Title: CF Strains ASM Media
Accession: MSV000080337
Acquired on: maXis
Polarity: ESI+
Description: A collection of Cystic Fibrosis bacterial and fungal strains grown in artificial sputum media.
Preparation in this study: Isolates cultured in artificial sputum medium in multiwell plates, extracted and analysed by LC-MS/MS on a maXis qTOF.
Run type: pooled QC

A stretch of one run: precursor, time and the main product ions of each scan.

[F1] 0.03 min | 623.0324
125.990 69
269.936 88
331.958 87
351.960 113
353.957 65
373.965 65
393.971 234
395.966 71
413.980 88
415.972 171
455.984 185
475.994 169
477.989 322
478.984 77
540.006 940
541.006 175
558.016 413
623.032 999

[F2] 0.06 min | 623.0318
289.942 109
311.948 76
331.955 140
333.947 67
351.957 70
391.977 66
393.971 202
413.976 142
415.972 187
455.987 206
457.982 135
475.996 144
477.990 334
478.984 63
540.005 999
541.006 122
558.019 340
623.032 872

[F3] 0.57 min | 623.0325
287.947 72
289.943 64
331.955 93
333.951 72
351.960 96
353.953 69
393.973 277
413.978 185
415.973 122
455.989 142
457.982 112
475.993 174
477.989 376
496.009 83
540.006 860
541.006 128
558.016 379
623.031 999

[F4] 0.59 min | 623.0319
125.990 122
289.942 94
290.927 80
291.939 68
311.949 69
331.952 149
351.959 66
393.970 131
413.976 188
415.969 138
455.987 172
475.997 166
477.990 440
540.006 933
541.012 131
558.014 385
559.022 77
623.031 999

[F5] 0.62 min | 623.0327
247.934 50
269.933 50
288.933 55
289.943 75
331.952 128
333.947 48
351.959 65
393.970 165
413.979 108
415.972 102
455.984 94
475.993 240
477.990 414
540.006 777
541.011 94
558.016 250
559.014 50
623.030 999

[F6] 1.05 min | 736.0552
115.036 232
129.052 89
131.001 135
149.014 110
307.961 133
382.913 103
387.254 118
447.792 125
512.949 103
538.817 116
555.992 95
570.779 87
575.075 95
622.019 125
643.940 154
644.009 999
644.087 89
691.937 101

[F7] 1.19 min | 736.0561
115.041 116
135.027 103
239.030 122
319.069 144
320.174 101
351.069 97
376.756 135
376.930 116
377.027 118
379.331 118
400.919 88
512.895 97
522.802 88
644.015 999
644.083 112
645.008 223
646.012 129
651.118 105

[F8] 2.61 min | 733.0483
115.043 145
377.011 113
386.030 111
390.865 104
417.043 69
512.846 81
548.015 99
565.212 86
586.900 71
592.698 77
598.923 71
622.033 113
644.012 999
644.068 182
645.011 74
645.065 87
647.916 96
665.352 72

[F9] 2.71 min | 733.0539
131.001 99
150.015 82
237.055 103
320.975 92
376.031 96
376.822 94
377.023 110
475.235 80
477.104 77
520.876 74
552.833 79
595.227 74
632.756 80
643.890 121
644.011 999
645.002 137
645.034 173
671.298 74

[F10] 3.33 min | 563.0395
108.043 41
123.119 21
156.011 23
271.032 54
273.027 29
293.014 999
294.016 151
295.011 125
296.019 23
311.024 47
345.000 59
345.999 29
346.995 21
349.001 22
363.013 39

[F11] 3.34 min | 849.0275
156.011 218
217.101 137
271.030 402
273.026 135
293.014 587
308.990 999
309.988 251
310.986 213
578.999 324
583.021 244
588.129 137
597.013 817
598.029 263
599.014 230
619.006 142
620.980 137
751.936 154
807.997 201

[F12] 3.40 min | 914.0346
182.878 94
293.015 999
294.016 197
295.005 204
295.835 66
296.184 70
311.024 94
312.030 115
314.994 111
317.041 82
614.907 69
644.011 154
645.008 122
646.025 66
658.830 69
677.942 73
759.083 73
801.333 85

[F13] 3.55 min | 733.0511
115.034 102
252.845 98
276.988 100
320.053 102
324.872 98
370.245 115
377.024 117
480.737 96
482.884 125
498.852 96
526.850 113
549.873 117
565.118 98
578.857 94
580.973 104
582.886 115
626.879 102
644.011 999

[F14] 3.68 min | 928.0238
182.030 75
217.840 62
307.002 999
307.190 69
308.004 319
309.000 262
309.996 84
310.995 77
605.910 64
624.978 137
626.985 63
627.038 65
627.974 62
644.010 371
644.998 112
797.876 65
924.003 161
925.031 62

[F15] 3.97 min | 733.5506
115.034 159
374.945 67
500.265 61
509.843 59
562.870 60
568.790 56
579.895 62
586.534 72
594.960 65
613.385 59
622.027 85
634.958 67
641.255 62
643.038 72
644.011 999
644.591 57
645.008 147
645.197 74

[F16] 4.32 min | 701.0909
86.058 43
203.116 43
311.078 90
333.062 389
334.067 158
335.064 53
355.043 999
356.046 182
357.043 80
385.048 70
385.082 32
386.055 32
391.211 34
441.082 35
451.040 35
512.553 30
659.112 38
661.104 47

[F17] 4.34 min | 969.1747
173.083 124
303.127 132
333.059 481
334.072 108
349.038 102
355.045 519
468.077 124
527.142 128
657.112 134
659.101 999
660.107 430
661.106 252
663.099 106
677.125 152
681.093 92
866.952 108
869.319 116
883.034 110

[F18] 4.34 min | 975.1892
143.061 20
311.086 30
332.802 22
333.064 141
333.400 22
355.044 999
356.045 193
356.273 21
357.042 54
371.021 20
373.053 21
660.100 32
661.104 21
665.118 37
665.193 22
672.951 33

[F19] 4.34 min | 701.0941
164.923 49
212.136 50
242.079 57
311.079 82
318.050 48
333.063 471
334.067 74
355.044 999
356.047 260
356.119 50
357.045 74
458.846 55
465.020 50
492.015 52
659.112 62
661.101 56
666.141 55
681.087 49

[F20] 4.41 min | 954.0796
115.036 87
194.047 100
210.051 78
318.902 82
333.062 999
334.064 260
335.057 114
335.116 69
335.258 96
351.039 91
444.416 94
455.349 90
545.231 73
679.532 82
707.062 79
736.887 76
799.679 72
829.790 78

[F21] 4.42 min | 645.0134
130.999 80
156.074 77
276.201 75
328.742 76
333.065 999
334.064 274
335.064 121
338.108 64
351.934 69
355.054 78
385.041 83
400.131 77
460.146 72
462.734 66
510.319 77
520.976 72
554.877 75
645.019 87

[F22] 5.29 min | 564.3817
130.999 237
152.008 228
172.989 241
197.088 171
213.153 171
260.110 237
265.255 212
290.136 220
337.037 188
340.964 171
381.005 232
395.279 216
399.865 188
470.993 216
533.280 196
546.365 171
562.031 196
564.377 999

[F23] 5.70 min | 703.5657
184.075 204
190.963 83
284.958 119
320.911 118
336.872 90
361.814 119
452.017 90
495.515 100
517.968 107
563.526 85
579.978 90
607.839 90
615.001 109
642.050 92
644.011 999
645.007 85
645.061 97
664.875 95

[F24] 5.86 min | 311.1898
100.995 37
110.034 37
131.003 50
156.079 38
168.080 38
174.089 56
175.111 37
180.080 48
180.099 49
184.113 274
189.127 42
199.066 51
212.108 164
213.116 47
226.087 41
268.098 999
286.108 103
286.134 40

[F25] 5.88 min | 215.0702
48.063 392
77.023 296
105.977 240
111.075 387
116.967 240
156.079 204
166.081 428
167.025 250
177.921 204
181.923 235
183.094 275
184.110 836
185.118 510
188.972 224
195.109 219
212.107 999
212.145 224
213.103 265

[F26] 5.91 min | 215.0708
97.991 245
105.940 207
109.027 264
130.072 187
135.122 269
136.143 235
141.062 312
143.068 274
157.017 216
169.046 187
184.115 523
185.110 288
190.047 697
212.078 216
212.109 999
212.145 187
213.107 221
213.127 274

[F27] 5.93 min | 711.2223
268.094 23
276.099 30
303.914 28
314.142 32
336.120 215
337.125 68
388.070 41
389.063 29
397.182 26
398.007 27
398.091 470
399.096 174
400.088 30
415.896 27
416.102 999
417.102 221
439.117 40
711.222 59

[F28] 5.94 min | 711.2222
268.092 31
294.097 33
334.094 37
336.121 240
337.122 110
388.075 33
390.668 32
398.092 732
398.320 37
399.095 116
400.096 40
416.027 34
416.103 999
417.108 341
418.107 56
439.116 37
489.677 37
711.223 76

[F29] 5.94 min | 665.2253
89.058 47
120.096 52
141.137 42
287.106 49
297.722 44
336.119 167
337.126 42
351.870 45
352.093 999
353.103 115
354.094 77
398.967 45
415.056 45
417.205 45
433.095 42
524.489 55
608.319 44
626.336 41

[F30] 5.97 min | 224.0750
84.999 356
91.056 465
97.967 333
113.964 557
129.063 327
130.077 321
131.002 689
132.958 436
141.071 368
143.072 344
149.010 385
167.084 350
181.095 350
184.112 890
196.121 321
209.015 321
212.105 999
213.110 316

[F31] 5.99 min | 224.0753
77.041 292
84.999 539
97.969 171
97.999 243
113.974 253
118.051 204
119.047 214
121.017 191
131.003 214
131.974 292
134.012 220
149.017 233
163.031 204
167.843 171
184.113 664
185.117 273
204.058 187
212.106 999

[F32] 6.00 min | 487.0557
294.005 32
314.083 31
319.100 136
328.102 191
332.668 31
333.112 395
333.209 47
334.118 41
336.127 31
336.912 31
338.915 34
342.118 999
342.215 31
343.122 153
354.122 46
388.109 40
416.103 92
442.503 33

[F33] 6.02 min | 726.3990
169.020 91
232.080 104
261.066 89
268.102 89
298.906 86
310.856 101
314.142 99
322.994 92
336.121 999
337.125 230
433.090 107
434.107 116
435.091 94
463.008 92
507.095 94
608.011 91
636.903 92
675.233 82

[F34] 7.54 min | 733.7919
88.050 115
100.951 122
142.050 115
155.107 117
177.118 120
184.073 999
204.085 95
255.084 91
260.036 100
282.033 98
336.730 93
354.062 108
443.222 95
454.289 118
574.550 98
591.525 345
644.014 232
730.538 95

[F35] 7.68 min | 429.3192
140.074 92
171.135 156
184.075 129
192.955 78
193.897 94
193.933 127
206.074 111
261.134 92
283.256 86
298.278 125
311.295 142
339.303 80
356.221 90
357.302 123
369.236 84
371.158 103
387.172 146
429.317 999

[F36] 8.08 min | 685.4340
121.098 127
129.147 98
144.066 118
155.008 116
235.030 105
252.276 103
346.780 134
374.153 105
413.264 121
455.383 121
469.325 98
496.264 105
498.264 103
503.164 107
547.480 98
619.891 112
666.444 172
685.430 999

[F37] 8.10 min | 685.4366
95.085 105
107.046 103
196.135 118
282.273 81
290.942 131
387.320 88
453.171 105
482.189 116
496.267 86
497.277 105
543.417 92
545.941 82
547.465 103
552.328 84
554.343 142
660.081 82
666.637 81
685.435 999

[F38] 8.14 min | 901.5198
95.087 88
96.921 93
117.096 104
125.057 106
145.082 89
199.150 109
239.094 91
264.064 93
283.018 91
311.252 98
319.214 91
325.274 999
326.281 195
327.269 101
368.228 111
380.877 88
542.232 104
635.599 122

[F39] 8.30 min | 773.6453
133.103 165
139.050 132
183.212 132
184.074 999
195.000 159
247.166 119
252.267 134
265.269 119
295.291 208
313.268 132
339.288 190
562.549 134
574.554 196
575.549 146
633.582 227
634.580 198
644.021 132
754.620 249

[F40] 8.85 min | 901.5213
87.045 165
112.121 119
155.013 103
184.069 103
203.128 126
204.091 119
240.033 111
242.286 431
259.139 132
295.227 107
305.976 132
325.274 999
326.276 159
327.280 113
382.971 105
487.191 103
663.456 111
667.507 101

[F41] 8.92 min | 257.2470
110.072 77
119.073 85
130.084 78
133.050 83
146.060 361
147.068 397
149.018 67
158.065 129
170.058 96
175.066 999
176.063 73
178.181 67
186.056 91
188.072 170
188.104 95
189.074 82
204.095 75
213.127 65

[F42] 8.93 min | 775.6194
96.923 87
98.936 101
124.998 102
163.158 115
184.073 999
185.074 129
252.261 99
264.273 153
265.245 98
265.271 142
373.150 91
399.209 88
562.550 95
577.580 90
593.560 145
633.574 131
634.581 214
637.630 91

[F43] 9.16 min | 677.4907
215.164 32
535.490 50
537.489 54
551.240 32
551.327 190
552.334 104
576.502 32
577.520 66
595.383 34
607.391 424
608.394 190
618.506 44
654.623 33
662.008 41
663.453 999
664.456 278
674.601 40
675.474 35

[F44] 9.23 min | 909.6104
82.946 168
124.085 229
162.078 197
242.291 168
243.284 340
244.134 153
246.229 150
247.167 999
248.166 274
250.178 138
252.257 150
283.018 175
305.976 326
575.508 168
576.513 148
630.567 158
740.526 296
741.543 244

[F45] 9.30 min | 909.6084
124.086 309
145.094 145
162.075 139
184.074 234
206.138 136
242.290 316
246.245 139
247.167 999
248.169 284
258.931 184
305.979 334
339.292 150
353.259 148
575.385 159
575.511 263
577.517 209
685.426 139
740.521 193

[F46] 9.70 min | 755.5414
88.044 80
117.094 116
169.105 78
175.140 103
176.143 66
184.073 999
186.128 101
206.139 69
233.172 93
235.155 81
271.206 71
273.184 72
291.230 77
292.239 79
392.253 69
407.963 66
447.308 88
753.595 77

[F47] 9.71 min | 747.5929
79.051 70
95.085 79
99.082 81
175.133 105
177.118 62
184.074 999
185.076 208
186.123 61
188.106 64
264.278 76
290.210 62
603.534 226
604.529 142
605.293 61
605.546 492
606.558 331
607.561 79
747.592 69

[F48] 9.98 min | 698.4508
87.045 78
88.050 92
117.079 68
139.078 80
166.068 68
184.074 999
199.068 101
200.126 131
258.183 72
359.205 74
385.784 75
599.495 118
604.413 68
605.557 83
695.418 69
695.622 101
695.959 74
698.451 88

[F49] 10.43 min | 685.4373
87.042 112
111.113 127
118.092 150
120.972 120
133.084 133
165.094 139
179.103 146
186.146 122
203.124 120
296.160 148
351.129 114
415.262 118
417.242 152
430.291 116
666.440 120
682.435 131
683.450 116
685.438 999

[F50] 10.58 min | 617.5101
116.066 453
163.941 468
171.002 453
211.095 446
250.984 411
253.278 432
393.988 439
455.988 999
530.598 531
540.014 872
558.017 553
559.517 390
573.359 758
574.479 383
578.866 404
615.459 829
615.571 482
617.515 850

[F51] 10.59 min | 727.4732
87.043 234
108.085 153
120.961 139
184.077 361
200.116 139
273.167 139
291.207 155
384.244 141
467.230 178
628.541 162
666.485 157
685.431 370
686.436 338
687.450 143
725.509 372
725.551 999
725.613 240
725.651 224

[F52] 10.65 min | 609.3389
87.044 162
88.867 117
155.030 135
157.126 164
173.075 142
257.264 135
266.276 140
278.293 142
282.283 119
283.259 119
310.305 133
311.300 135
313.275 175
337.281 133
341.195 126
531.771 137
606.439 126
609.342 999

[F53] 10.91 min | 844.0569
87.045 468
117.094 194
145.086 403
171.101 196
175.135 312
200.121 526
201.121 211
203.127 838
229.143 999
235.155 211
258.162 199
261.176 209
291.210 375
374.257 204
841.083 224
841.571 234
841.657 229
844.058 455

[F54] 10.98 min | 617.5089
95.087 371
97.101 464
137.055 428
251.251 457
254.142 414
288.192 485
291.933 407
362.305 385
374.387 507
455.938 392
475.985 542
477.996 428
479.029 385
540.013 557
558.007 407
560.481 378
573.352 999
615.583 749

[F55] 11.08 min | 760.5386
101.095 161
117.089 250
157.125 412
170.961 170
175.131 158
177.121 256
184.075 999
185.075 156
186.116 170
200.122 361
215.164 161
264.183 212
589.522 176
591.480 239
619.523 154
659.428 203
757.015 250
758.563 274

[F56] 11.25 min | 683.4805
111.117 104
133.084 112
206.133 123
221.085 132
292.300 127
353.270 109
355.065 125
359.022 173
429.087 310
430.086 196
487.252 105
505.355 104
551.342 104
615.496 999
616.496 341
617.499 150
617.566 140
663.447 165

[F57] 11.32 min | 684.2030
149.044 270
221.086 223
225.044 344
239.095 604
241.088 257
281.050 196
285.011 245
299.059 433
341.020 237
355.067 913
356.069 242
359.028 754
360.030 300
373.085 244
429.090 999
430.088 295
615.501 388
616.503 300

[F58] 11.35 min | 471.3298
171.068 137
227.242 66
275.106 91
287.178 81
318.785 109
329.135 81
329.189 89
336.797 77
347.180 95
359.824 66
373.219 99
425.324 75
467.295 70
469.372 95
471.329 999

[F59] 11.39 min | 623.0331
82.067 179
125.988 212
264.269 451
349.964 229
351.959 293
393.971 255
413.984 188
431.975 188
455.996 257
475.997 181
477.991 339
478.985 167
540.007 882
558.019 312
604.663 167
620.357 191
621.373 327
623.031 999

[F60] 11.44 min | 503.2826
95.089 152
123.117 134
199.170 134
209.113 112
231.055 130
242.290 128
252.893 159
349.894 112
351.170 112
357.182 119
371.164 128
412.347 116
426.453 123
457.226 150
458.282 123
501.384 123
501.520 159
503.283 999

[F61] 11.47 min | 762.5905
162.091 104
175.137 108
184.073 999
212.087 104
216.138 104
217.963 120
239.095 124
262.172 138
301.158 124
349.142 120
525.888 106
537.489 114
641.522 188
642.535 136
650.481 142
651.483 118
758.645 154
762.593 386

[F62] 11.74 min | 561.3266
108.040 104
135.006 116
161.018 86
199.061 92
224.202 82
282.280 82
285.247 88
388.362 86
402.318 92
479.065 139
513.788 110
515.317 84
515.377 155
558.498 108
559.379 999
559.453 123
559.518 507
561.326 423

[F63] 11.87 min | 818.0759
117.094 556
157.119 483
159.970 475
170.115 483
177.115 524
184.074 508
200.123 580
203.125 999
215.166 508
229.140 548
231.155 467
233.175 524
235.170 459
244.168 548
258.164 508
350.998 467
372.252 580
815.644 500

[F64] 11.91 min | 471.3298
107.967 120
163.075 110
178.005 100
203.068 91
216.990 114
228.226 89
237.070 118
251.147 104
336.799 110
404.341 120
409.164 106
423.187 124
432.339 130
455.332 116
468.408 114
469.355 108
469.402 246
471.327 999

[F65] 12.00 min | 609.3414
90.974 103
97.100 105
117.092 108
162.996 107
201.046 141
240.977 112
268.180 108
371.162 118
371.206 137
371.256 101
414.328 126
425.743 105
433.419 103
464.305 112
592.810 116
605.598 126
607.566 116
609.340 999

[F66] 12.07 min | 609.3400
109.102 106
158.123 140
190.107 136
226.976 112
257.136 104
282.283 132
294.291 121
298.257 138
308.292 123
311.288 127
317.172 127
379.749 160
399.233 151
410.295 114
607.315 125
607.388 125
607.516 166
609.340 999

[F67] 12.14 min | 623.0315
183.064 213
242.302 210
275.115 196
331.956 278
351.304 225
351.959 251
353.959 289
393.975 275
413.975 380
475.998 257
477.988 315
540.005 909
541.005 193
558.017 336
619.361 257
620.375 234
621.379 418
623.036 999

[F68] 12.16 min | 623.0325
97.078 221
115.087 339
175.901 203
191.962 236
274.929 194
331.952 291
345.967 218
369.309 197
393.967 315
393.996 209
455.986 594
475.988 481
478.995 197
540.009 875
558.015 448
587.368 221
619.364 224
623.035 999

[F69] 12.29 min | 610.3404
145.085 772
157.127 636
175.103 772
212.043 625
226.951 613
245.182 704
264.271 999
291.217 625
320.217 625
343.859 602
356.078 602
371.240 602
520.496 636
524.922 806
553.394 590
576.610 772
608.585 886
610.346 840

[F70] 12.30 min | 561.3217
142.949 140
153.125 135
164.905 167
226.111 151
236.884 140
282.278 170
310.309 148
398.348 143
440.377 151
482.106 135
482.979 151
499.181 154
515.327 331
536.857 193
558.565 185
559.379 469
559.516 382
561.324 999

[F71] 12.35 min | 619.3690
87.044 186
124.019 163
213.012 171
247.928 189
290.008 174
316.302 198
331.960 204
351.968 165
353.957 171
363.177 213
413.977 278
478.001 316
481.034 171
540.011 316
558.024 358
616.577 313
617.403 207
619.371 999

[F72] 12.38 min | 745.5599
87.044 129
124.942 157
151.111 153
164.003 135
177.055 127
195.001 138
209.127 144
353.084 125
401.302 122
442.237 129
604.554 133
609.341 125
609.474 140
619.528 441
633.444 125
708.444 122
743.461 155
745.557 999

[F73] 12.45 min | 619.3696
105.997 246
184.892 221
289.259 221
305.975 214
317.019 225
354.930 221
373.956 268
395.969 214
413.983 207
455.985 314
459.263 214
538.502 207
540.014 539
558.010 378
573.361 403
603.812 203
616.717 282
619.366 999

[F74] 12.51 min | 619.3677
131.035 228
215.128 184
229.929 181
240.246 181
278.174 190
393.971 210
405.201 187
414.081 190
455.992 193
475.991 273
518.004 187
540.006 765
555.586 205
558.020 394
560.489 187
594.418 261
617.419 190
619.369 999
